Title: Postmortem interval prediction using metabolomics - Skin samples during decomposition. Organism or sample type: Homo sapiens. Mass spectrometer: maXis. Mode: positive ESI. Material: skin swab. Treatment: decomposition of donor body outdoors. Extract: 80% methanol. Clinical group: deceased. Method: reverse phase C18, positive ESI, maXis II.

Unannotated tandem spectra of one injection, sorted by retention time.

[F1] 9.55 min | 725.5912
725.588 100
723.537 14
722.581 2
722.536 3
686.356 3
445.301 3
284.260 4
227.150 2
175.137 3
117.090 4

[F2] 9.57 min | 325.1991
325.198 100
323.086 17
284.916 6
258.037 8
217.865 10
196.118 5
168.083 13

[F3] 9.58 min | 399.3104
399.307 100
397.378 25
381.385 17
379.395 14
338.312 17
317.260 23
234.223 17
125.130 19
97.067 24
76.934 6

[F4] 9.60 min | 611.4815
611.480 100
609.737 8
609.463 37
609.397 11
439.342 7
424.397 6
268.141 9
255.241 6
234.173 9
139.064 7

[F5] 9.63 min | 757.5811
757.581 100
755.563 22
755.518 24
754.586 60
754.498 30
753.612 22
713.958 20
574.562 26
148.120 25
113.999 21

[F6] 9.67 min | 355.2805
355.279 100
353.364 7
353.250 9
353.195 6
353.153 10
290.235 9

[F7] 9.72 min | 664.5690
664.573 76
267.259 9
255.235 8
229.215 7
228.203 11
227.200 100
227.139 10
199.168 20
141.166 7
123.125 9

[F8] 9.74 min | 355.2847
355.288 100
303.915 8
286.997 11
224.121 4

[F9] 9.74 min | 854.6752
737.614 8
603.346 10
284.265 26
283.263 100
273.175 6
255.234 9
228.212 7
227.203 42
200.035 9
133.088 7

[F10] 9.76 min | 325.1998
325.202 100
256.245 5
168.866 5
137.089 6

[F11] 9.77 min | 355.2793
293.202 25
285.028 92
271.156 100
243.160 83
192.203 95
187.804 31

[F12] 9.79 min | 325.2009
325.202 100
322.474 5
261.891 12
234.724 6

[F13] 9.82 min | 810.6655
808.713 24
589.437 28
384.282 24
301.213 29
284.270 27
283.271 100
283.229 62
255.226 38
228.202 40
227.206 74

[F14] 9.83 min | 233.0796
233.077 100
190.901 17
108.565 4

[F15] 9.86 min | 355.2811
355.284 100
335.218 7
331.186 4
230.134 7

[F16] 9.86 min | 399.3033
399.308 100
353.207 14
338.117 12
338.086 17
337.079 18
323.256 5
282.811 6
235.234 9
209.945 8
80.952 13

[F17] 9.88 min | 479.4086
479.405 100
476.412 4
475.441 2
437.318 6
425.825 7
388.265 7
338.102 4
297.904 3
247.085 7
134.107 6

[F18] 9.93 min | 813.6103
813.608 100
810.677 5
498.864 3
418.878 3
336.922 5
287.005 3
283.267 4
226.957 4
164.103 5
90.973 3

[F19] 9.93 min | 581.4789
581.470 100
532.736 8
523.751 10
442.865 10
442.719 8
379.939 11
362.936 10
337.104 9
252.845 10
226.952 13

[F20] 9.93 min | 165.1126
151.081 98
124.083 100

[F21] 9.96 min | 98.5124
96.009 27
90.949 55
87.005 100

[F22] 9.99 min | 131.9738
125.049 55
121.958 78
113.946 100
107.936 97
